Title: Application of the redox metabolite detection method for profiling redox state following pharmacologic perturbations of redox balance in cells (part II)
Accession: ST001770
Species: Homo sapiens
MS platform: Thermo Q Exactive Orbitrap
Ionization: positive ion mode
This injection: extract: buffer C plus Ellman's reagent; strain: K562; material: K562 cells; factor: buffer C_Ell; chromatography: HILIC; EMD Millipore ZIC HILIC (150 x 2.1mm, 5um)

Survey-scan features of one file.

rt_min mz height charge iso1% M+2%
2.97 313.175 1.9e5 - - -
2.97 358.233 1.7e5 - - -
3.00 190.050 7.8e5 - - -
3.00 120.048 6.6e5 - - -
3.00 158.034 5.1e5 - - -
3.00 464.373 4.4e5 - - -
3.00 431.384 4.3e5 - - -
3.00 192.069 2.9e5 - - -
3.00 421.335 2.0e5 - - -
3.00 194.117 1.8e5 - - -
3.04 79.016 1.1e6 - - -
3.04 129.075 6.4e5 - - -
3.08 124.052 4.0e5 - - -
3.08 88.076 3.7e5 - - -
3.08 330.165 3.2e5 - - -
3.08 785.585 2.7e5 - - -
3.08 313.143 2.3e5 - - -
3.08 340.267 2.3e5 - - -
3.08 115.123 1.8e5 - - -
3.08 748.612 1.7e5 - - -
3.11 263.096 1.1e6 - - -
3.11 252.109 5.3e5 - - -
3.11 332.330 4.7e5 1 27 -
3.11 199.180 4.4e5 - - -
3.11 428.275 3.7e5 - - -
3.11 704.577 3.4e5 - - -
3.11 790.620 2.4e5 - - -
3.11 772.618 2.3e5 - - -
3.11 812.614 2.2e5 - - -
3.11 279.158 2.2e5 - - -
3.11 154.044 2.2e5 - - -
3.11 774.598 2.1e5 - - -
3.11 228.232 2.1e5 - - -
3.11 247.107 2.1e5 - - -
3.11 187.126 2.1e5 - - -
3.11 176.070 2.0e5 - - -
3.11 136.062 2.0e5 - - -
3.11 720.551 2.0e5 - - -
3.11 130.050 1.6e5 - - -
3.11 576.410 1.5e5 - - -
3.11 704.521 1.4e5 - - -
3.11 432.387 1.4e5 - - -
3.11 852.572 1.3e5 - - -
3.11 770.603 1.1e5 - - -
3.15 146.980 7.6e5 - - -
3.15 399.027 5.7e5 - - -
3.15 249.184 3.5e5 - - -
3.15 170.092 3.2e5 - - -
3.15 84.509 2.8e5 - - -
3.15 179.104 2.5e5 - - -
3.15 253.127 2.5e5 - - -
3.15 132.102 2.3e5 - - -
3.15 177.127 2.3e5 - - -
3.15 219.174 2.2e5 - - -
3.15 250.093 2.0e5 - - -
3.15 719.576 2.0e5 - - -
3.15 321.057 1.9e5 - - -
3.15 692.557 1.8e5 - - -
3.15 161.096 1.7e5 - - -
3.15 182.165 1.5e5 - - -
3.15 488.357 1.4e5 - - -
3.15 233.914 1.3e5 - - -
3.15 368.424 1.2e5 - - -
3.15 265.179 1.0e5 - - -
3.15 211.200 1.0e5 - - -
3.15 358.295 9.9e4 - - -
3.15 708.543 9.1e4 - - -
3.15 811.667 8.3e4 - - -
3.15 308.206 5.4e4 - - -
3.18 338.341 6.9e5 - - -
3.18 400.120 4.5e5 - - -
3.18 170.096 4.4e5 - - -
3.18 377.044 3.7e5 - - -
3.18 79.040 3.7e5 - - -
3.18 194.084 3.0e5 - - -
3.18 372.065 2.4e5 - - -
3.18 141.066 2.3e5 - - -
3.18 436.341 1.9e5 - - -
3.18 116.107 1.8e5 - - -
3.18 374.062 1.8e5 - - -
3.18 393.019 1.7e5 - - -
3.18 171.185 1.5e5 - - -
3.18 815.634 1.5e5 - - -
3.18 721.591 1.4e5 - - -
3.18 128.070 1.3e5 - - -
3.18 119.089 1.2e5 - - -
3.18 620.436 1.2e5 - - -
3.18 143.154 1.0e5 - - -
3.18 772.582 9.7e4 - - -
3.18 705.582 9.3e4 - - -
3.18 644.997 8.9e4 - - -
3.18 358.200 8.6e4 - - -
3.18 140.082 8.5e4 - - -
3.18 261.242 7.4e4 - - -
3.18 228.123 6.6e4 - - -
3.22 202.180 7.8e5 1 14 -
3.22 210.196 7.3e5 - - -
3.22 152.047 5.7e5 - - -
3.22 314.195 2.6e5 - - -
3.22 171.138 2.1e5 - - -
